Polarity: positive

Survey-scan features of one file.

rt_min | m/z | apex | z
16.69 | 540.507 | 4.3e1 | -
16.69 | 730.639 | 3.2e1 | -
16.69 | 430.885 | 2.3e1 | -
16.69 | 497.449 | 1.7e1 | -
16.69 | 217.097 | 1.7e1 | -
16.70 | 579.512 | 4.4e1 | -
16.70 | 642.526 | 3.7e1 | -
16.70 | 520.445 | 3.2e1 | -
16.70 | 570.545 | 3.0e1 | -
16.70 | 359.226 | 1.3e1 | -
16.71 | 662.607 | 6.2e1 | -
16.71 | 621.553 | 5.6e1 | -
16.71 | 577.503 | 4.6e1 | -
16.71 | 536.476 | 4.5e1 | -
16.71 | 524.473 | 4.2e1 | -
16.71 | 522.469 | 3.5e1 | -
16.71 | 651.593 | 3.2e1 | -
16.71 | 640.618 | 3.0e1 | -
16.71 | 182.186 | 2.8e1 | -
16.72 | 650.603 | 7.1e1 | -
16.72 | 441.269 | 3.2e1 | -
16.72 | 555.515 | 2.7e1 | -
16.72 | 362.912 | 1.7e1 | -
16.72 | 559.327 | 1.6e1 | -
16.73 | 628.518 | 3.6e1 | -
16.73 | 716.636 | 3.2e1 | -
16.73 | 569.539 | 3.0e1 | -
16.73 | 756.660 | 2.3e1 | -
16.74 | 596.557 | 6.7e1 | -
16.74 | 610.571 | 6.1e1 | -
16.74 | 561.459 | 2.8e1 | -
16.74 | 279.146 | 2.0e1 | -
16.74 | 487.327 | 2.0e1 | -
16.74 | 726.629 | 2.0e1 | 1
16.74 | 713.542 | 1.9e1 | -
16.74 | 652.615 | 5.2e1 | -
16.74 | 581.531 | 5.0e1 | -
16.74 | 693.633 | 3.1e1 | -
16.74 | 714.615 | 2.6e1 | -
16.74 | 673.583 | 2.6e1 | -
16.74 | 751.629 | 1.6e1 | -
16.75 | 618.538 | 7.3e1 | -
16.75 | 564.498 | 6.3e1 | -
16.75 | 744.635 | 2.3e1 | -
16.75 | 186.144 | 2.0e1 | -
16.75 | 752.631 | 1.9e1 | -
16.75 | 528.518 | 1.9e1 | -
16.75 | 557.421 | 1.5e1 | -
16.76 | 674.586 | 5.6e1 | -
16.76 | 607.547 | 5.5e1 | -
16.76 | 631.539 | 4.8e1 | -
16.76 | 704.630 | 4.5e1 | -
16.76 | 645.551 | 4.4e1 | -
16.76 | 692.635 | 4.3e1 | -
16.76 | 642.537 | 4.1e1 | -
16.76 | 510.453 | 3.9e1 | -
16.76 | 586.487 | 3.4e1 | -
16.76 | 708.616 | 3.3e1 | -
16.76 | 549.473 | 2.8e1 | -
16.76 | 553.502 | 2.8e1 | -
16.76 | 572.474 | 2.5e1 | -
16.76 | 613.485 | 2.4e1 | -
16.77 | 664.604 | 5.9e1 | -
16.77 | 605.527 | 5.2e1 | -
16.77 | 643.538 | 4.0e1 | -
16.77 | 657.556 | 3.8e1 | -
16.77 | 102.097 | 2.5e1 | -
16.77 | 215.125 | 2.4e1 | -
16.77 | 543.426 | 1.4e1 | -
16.78 | 596.570 | 6.0e1 | -
16.78 | 226.947 | 4.9e1 | -
16.78 | 547.460 | 2.9e1 | -
16.78 | 484.456 | 1.8e1 | -
16.79 | 541.083 | 6.5e1 | -
16.79 | 616.520 | 5.7e1 | -
16.79 | 538.123 | 4.2e1 | -
16.79 | 273.158 | 3.7e1 | -
16.79 | 565.506 | 3.7e1 | -
16.79 | 572.466 | 2.7e1 | -
16.79 | 537.122 | 6.9e1 | -
16.79 | 651.604 | 4.5e1 | -
16.79 | 504.406 | 1.3e1 | -
16.80 | 648.579 | 6.4e1 | -
16.80 | 567.525 | 4.6e1 | -
16.80 | 742.670 | 2.1e1 | -
16.80 | 737.629 | 1.4e1 | -
16.81 | 621.561 | 5.5e1 | -
16.81 | 688.609 | 4.9e1 | -
16.81 | 229.134 | 3.3e1 | -
16.81 | 697.594 | 2.5e1 | -
16.81 | 799.630 | 2.1e1 | -
16.82 | 536.480 | 4.8e1 | -
16.82 | 628.526 | 3.9e1 | -
16.82 | 716.613 | 3.5e1 | -
16.82 | 589.499 | 3.3e1 | -
16.82 | 544.437 | 2.3e1 | -
16.82 | 613.593 | 1.6e1 | -
16.82 | 711.595 | 1.4e1 | -
16.83 | 441.280 | 3.4e1 | -
16.83 | 713.594 | 1.5e1 | -
16.83 | 399.290 | 1.3e1 | -
16.84 | 658.564 | 4.9e1 | -
16.84 | 657.543 | 3.3e1 | -
16.84 | 584.558 | 2.9e1 | -
16.84 | 639.598 | 2.7e1 | -
16.84 | 558.456 | 2.1e1 | -
16.84 | 681.662 | 1.8e1 | -
16.85 | 702.607 | 4.4e1 | -
16.85 | 498.456 | 3.5e1 | -
16.85 | 627.512 | 3.1e1 | -
16.85 | 650.597 | 6.7e1 | -
16.85 | 710.609 | 3.1e1 | -
16.85 | 611.573 | 2.9e1 | -
16.85 | 717.622 | 2.1e1 | -
16.85 | 493.403 | 1.5e1 | -
16.85 | 103.963 | 1.5e1 | -
16.86 | 618.545 | 7.1e1 | -
16.86 | 226.945 | 5.8e1 | -
16.86 | 563.488 | 3.4e1 | -
16.86 | 671.559 | 3.2e1 | -
16.86 | 523.463 | 3.1e1 | -
16.87 | 568.530 | 7.1e1 | -
16.87 | 642.529 | 4.6e1 | -
16.87 | 661.584 | 3.5e1 | -
16.87 | 655.538 | 3.4e1 | -
16.87 | 537.478 | 3.4e1 | -
16.87 | 732.654 | 3.3e1 | -
16.87 | 555.520 | 2.7e1 | -
16.88 | 648.584 | 7.4e1 | -
16.88 | 662.595 | 6.3e1 | -
16.88 | 562.491 | 5.7e1 | -
16.88 | 603.510 | 4.1e1 | -
16.88 | 574.489 | 3.8e1 | -
16.88 | 583.542 | 3.2e1 | -
16.88 | 712.613 | 2.7e1 | -
16.88 | 419.288 | 2.2e1 | -
16.88 | 149.018 | 1.7e1 | -
16.89 | 596.567 | 7.7e1 | -
16.89 | 576.499 | 6.4e1 | -
16.89 | 630.545 | 5.5e1 | -
16.89 | 647.554 | 4.9e1 | -
16.89 | 617.531 | 4.9e1 | -
16.89 | 615.511 | 3.6e1 | -
16.89 | 629.522 | 3.4e1 | -
16.89 | 479.388 | 1.4e1 | -
16.89 | 405.268 | 1.4e1 | -
16.90 | 610.582 | 5.8e1 | -
16.90 | 633.551 | 5.7e1 | -
16.90 | 658.552 | 5.5e1 | -
16.90 | 591.522 | 4.1e1 | -
16.90 | 700.606 | 3.7e1 | -
16.90 | 215.118 | 3.4e1 | -
16.90 | 586.485 | 3.4e1 | -
16.90 | 487.336 | 2.2e1 | -
16.90 | 625.484 | 2.2e1 | -
16.90 | 542.525 | 2.2e1 | -
16.90 | 535.453 | 2.2e1 | -
16.90 | 259.146 | 1.5e1 | -
16.90 | 564.507 | 6.9e1 | -
16.90 | 664.609 | 6.5e1 | -
16.90 | 550.488 | 6.5e1 | -
16.90 | 547.450 | 2.9e1 | -
16.90 | 558.447 | 2.5e1 | -
16.90 | 471.306 | 1.7e1 | -
16.90 | 503.397 | 1.3e1 | -
16.91 | 596.555 | 7.4e1 | -
16.91 | 609.564 | 5.5e1 | -
16.91 | 273.156 | 4.2e1 | -
16.91 | 649.585 | 4.1e1 | -
16.91 | 645.563 | 4.0e1 | -
16.91 | 158.966 | 3.9e1 | -
16.91 | 561.462 | 3.2e1 | -
16.91 | 102.132 | 2.9e1 | -
16.91 | 514.493 | 1.7e1 | -
16.92 | 538.495 | 5.9e1 | 1
16.92 | 652.600 | 5.4e1 | -
16.92 | 579.514 | 5.3e1 | -
16.92 | 637.582 | 5.0e1 | -
16.92 | 129.990 | 3.7e1 | -
16.92 | 534.461 | 3.7e1 | -
16.92 | 510.468 | 3.5e1 | -
16.92 | 556.528 | 3.2e1 | -
16.92 | 598.578 | 2.3e1 | -
16.92 | 521.441 | 1.9e1 | -
16.92 | 399.277 | 1.8e1 | -
16.92 | 197.964 | 1.3e1 | -
16.93 | 582.542 | 6.2e1 | -
16.93 | 623.566 | 5.2e1 | -
16.93 | 686.595 | 5.1e1 | -
16.93 | 577.504 | 4.0e1 | -
16.93 | 391.260 | 3.3e1 | -
16.93 | 569.515 | 2.9e1 | -
16.93 | 544.438 | 2.4e1 | -
16.93 | 511.464 | 2.0e1 | -
16.94 | 638.591 | 6.6e1 | -
16.94 | 636.577 | 6.6e1 | -
16.94 | 647.564 | 5.4e1 | -
16.94 | 540.504 | 4.7e1 | -
16.94 | 560.479 | 3.8e1 | -
16.94 | 522.450 | 3.7e1 | -
16.94 | 669.542 | 3.6e1 | -
16.94 | 621.389 | 2.8e1 | -
16.94 | 640.619 | 2.2e1 | -
16.94 | 362.899 | 1.8e1 | -
16.94 | 725.638 | 1.7e1 | -
16.94 | 170.091 | 1.6e1 | -
16.95 | 658.562 | 4.9e1 | -
16.95 | 674.591 | 4.2e1 | -
16.95 | 687.590 | 2.7e1 | -
16.95 | 561.475 | 2.5e1 | -
16.95 | 186.145 | 1.7e1 | -
16.95 | 622.565 | 7.5e1 | -
16.95 | 441.270 | 4.5e1 | -
16.95 | 744.659 | 2.4e1 | -
16.95 | 531.346 | 1.8e1 | -
16.96 | 953.495 | 6.0e1 | -
16.96 | 441.282 | 5.0e1 | -
16.96 | 927.429 | 4.1e1 | -
16.96 | 146.983 | 3.2e1 | -
16.96 | 656.558 | 3.1e1 | -
16.96 | 702.617 | 3.1e1 | -
16.96 | 891.407 | 2.7e1 | -
16.96 | 573.470 | 2.0e1 | -
16.97 | 664.624 | 3.6e1 | -
16.97 | 619.396 | 2.1e1 | -
16.98 | 1272.774 | 2.1e1 | -
16.99 | 193.155 | 4.9e1 | -
16.99 | 1127.371 | 3.1e1 | -
16.99 | 1890.971 | 1.7e1 | -
17.00 | 975.463 | 7.8e1 | -
17.00 | 392.289 | 7.5e1 | 1
17.00 | 251.170 | 7.1e1 | -
17.00 | 1898.945 | 3.3e1 | -
17.01 | 376.298 | 7.7e1 | -
17.01 | 342.400 | 6.7e1 | -
17.01 | 284.172 | 5.6e1 | -
17.01 | 240.222 | 5.3e1 | -
17.01 | 268.252 | 4.9e1 | -
17.01 | 982.539 | 2.1e1 | -
17.02 | 968.518 | 4.6e1 | -
17.02 | 1024.543 | 4.1e1 | -
17.02 | 995.427 | 2.7e1 | -
17.02 | 443.298 | 2.7e1 | -
17.03 | 1007.472 | 3.3e1 | -
17.03 | 584.548 | 3.3e1 | -
17.03 | 1128.378 | 2.7e1 | -
17.03 | 599.466 | 2.4e1 | -
17.04 | 672.581 | 4.4e1 | -
17.04 | 586.485 | 4.1e1 | -
17.04 | 671.558 | 2.8e1 | -
17.04 | 1021.559 | 2.1e1 | -
17.05 | 621.563 | 5.8e1 | -
17.05 | 910.400 | 2.6e1 | -
17.05 | 391.256 | 2.0e1 | -
17.06 | 915.372 | 7.5e1 | -
17.06 | 1066.467 | 7.4e1 | 1
17.06 | 664.609 | 7.2e1 | -
17.06 | 821.463 | 2.8e1 | -
17.06 | 399.284 | 2.3e1 | -
17.06 | 969.523 | 2.3e1 | -
17.06 | 647.561 | 5.2e1 | -
17.06 | 887.377 | 4.4e1 | -
17.06 | 601.504 | 3.7e1 | -
17.06 | 584.568 | 3.6e1 | -
17.06 | 573.477 | 3.4e1 | -
17.06 | 555.521 | 3.2e1 | -
17.06 | 567.309 | 3.1e1 | -
17.06 | 949.416 | 2.2e1 | -
17.06 | 742.659 | 1.7e1 | -
17.07 | 660.579 | 7.2e1 | -
17.07 | 928.469 | 6.4e1 | -
17.07 | 670.556 | 4.3e1 | -
17.07 | 631.544 | 4.3e1 | -
17.07 | 927.407 | 3.9e1 | -
17.07 | 640.517 | 3.1e1 | -
17.07 | 539.489 | 2.7e1 | -
17.08 | 603.506 | 4.7e1 | -
17.08 | 663.593 | 4.3e1 | -
17.08 | 549.460 | 4.1e1 | -
17.08 | 556.517 | 3.6e1 | -
17.08 | 600.494 | 3.6e1 | -
17.08 | 921.353 | 3.5e1 | -
17.08 | 728.634 | 3.4e1 | -
17.08 | 146.981 | 3.2e1 | -
17.08 | 641.541 | 3.2e1 | -
17.08 | 494.417 | 2.6e1 | -
17.08 | 102.092 | 2.5e1 | -
17.08 | 907.374 | 2.4e1 | -
17.08 | 869.354 | 2.1e1 | -
17.09 | 524.473 | 5.6e1 | -
17.09 | 273.153 | 5.5e1 | -
17.09 | 642.534 | 5.0e1 | -
17.09 | 659.566 | 4.7e1 | -
17.09 | 661.594 | 4.4e1 | -
17.09 | 710.611 | 4.1e1 | -
17.09 | 669.556 | 3.8e1 | -
17.09 | 967.446 | 3.4e1 | -
17.09 | 561.473 | 3.1e1 | -
17.09 | 827.327 | 3.0e1 | -
17.10 | 550.489 | 7.7e1 | -
17.10 | 630.537 | 7.2e1 | -
17.10 | 607.535 | 6.8e1 | -
17.10 | 664.398 | 6.3e1 | -
17.10 | 548.465 | 6.1e1 | -
17.10 | 597.563 | 4.9e1 | -
17.10 | 895.397 | 4.7e1 | -
17.10 | 743.428 | 3.8e1 | -
17.10 | 547.441 | 3.7e1 | -
17.10 | 520.449 | 3.4e1 | -
17.10 | 542.523 | 3.4e1 | -
17.10 | 848.429 | 2.7e1 | -
17.10 | 897.369 | 2.7e1 | -
17.10 | 527.498 | 2.5e1 | -
17.10 | 859.530 | 2.3e1 | -
17.10 | 750.697 | 1.6e1 | -
17.11 | 736.468 | 3.8e1 | -
17.11 | 537.477 | 3.6e1 | -
17.11 | 712.593 | 3.4e1 | -
17.11 | 495.429 | 1.7e1 | -
17.12 | 552.504 | 7.5e1 | -
17.12 | 957.472 | 6.0e1 | -
17.12 | 747.463 | 5.7e1 | 1
17.12 | 651.586 | 5.3e1 | -
17.12 | 534.459 | 4.8e1 | -
17.12 | 535.446 | 3.4e1 | -
17.12 | 653.525 | 3.1e1 | -
17.12 | 544.434 | 2.5e1 | -
17.12 | 519.424 | 1.6e1 | -
17.12 | 590.509 | 7.5e1 | -
17.12 | 558.453 | 3.3e1 | -
17.12 | 215.115 | 2.9e1 | -
17.12 | 518.412 | 2.9e1 | -
17.12 | 362.908 | 2.6e1 | -
17.12 | 869.371 | 2.6e1 | -
17.12 | 102.135 | 2.2e1 | -
17.13 | 633.548 | 6.3e1 | -
17.13 | 144.982 | 5.9e1 | -
17.13 | 563.481 | 4.2e1 | -
17.13 | 575.473 | 4.2e1 | -
17.13 | 657.549 | 3.3e1 | -
17.14 | 638.597 | 7.2e1 | -
17.14 | 574.482 | 5.2e1 | -
17.14 | 643.537 | 4.2e1 | -
17.14 | 687.605 | 3.7e1 | -
17.14 | 521.442 | 3.0e1 | -
17.14 | 571.458 | 2.3e1 | -
17.14 | 543.417 | 2.1e1 | -
17.15 | 660.585 | 7.8e1 | -
17.15 | 631.535 | 5.5e1 | -
17.15 | 700.605 | 5.1e1 | -
17.16 | 413.243 | 5.9e1 | -
17.16 | 706.648 | 5.1e1 | -
17.16 | 546.457 | 4.5e1 | -
17.16 | 695.571 | 4.0e1 | -
17.16 | 520.442 | 3.7e1 | -
17.16 | 532.435 | 3.2e1 | -
17.16 | 967.432 | 1.7e1 | -
17.17 | 621.558 | 7.2e1 | -
17.17 | 605.527 | 6.9e1 | -
17.17 | 524.481 | 5.2e1 | -
17.17 | 587.473 | 4.2e1 | -
17.17 | 684.139 | 4.2e1 | -
17.17 | 717.607 | 3.5e1 | -
17.17 | 487.331 | 3.4e1 | -
17.17 | 102.132 | 3.2e1 | -
17.17 | 760.674 | 3.2e1 | -
17.17 | 494.428 | 3.2e1 | -
17.17 | 612.585 | 3.2e1 | -
17.17 | 630.536 | 7.5e1 | -
17.17 | 692.626 | 7.3e1 | -
17.17 | 609.556 | 7.0e1 | -
17.17 | 562.494 | 6.8e1 | -
17.17 | 581.521 | 6.0e1 | -
17.17 | 649.583 | 5.8e1 | -
17.17 | 694.639 | 5.5e1 | -
17.17 | 659.567 | 5.3e1 | -
17.17 | 273.154 | 5.1e1 | -
17.17 | 657.565 | 4.5e1 | -
17.17 | 549.471 | 4.3e1 | -
17.17 | 555.527 | 2.8e1 | -
17.17 | 484.443 | 2.6e1 | -
17.17 | 528.504 | 2.6e1 | -
17.17 | 766.650 | 2.6e1 | -
17.17 | 770.635 | 2.5e1 | -
17.17 | 149.929 | 1.5e1 | -
17.17 | 605.849 | 1.3e1 | -
17.18 | 635.575 | 6.7e1 | -
17.18 | 548.470 | 6.5e1 | -
17.18 | 617.530 | 5.9e1 | -
17.18 | 637.574 | 5.9e1 | -
17.18 | 682.583 | 4.9e1 | -
17.18 | 586.493 | 4.6e1 | -
17.18 | 551.483 | 4.4e1 | -
17.18 | 573.464 | 3.9e1 | -
17.18 | 713.591 | 2.5e1 | -
17.19 | 593.530 | 7.8e1 | -
17.19 | 540.506 | 6.9e1 | -
17.19 | 526.490 | 6.1e1 | -
17.19 | 628.534 | 5.2e1 | -
17.19 | 567.517 | 5.1e1 | -
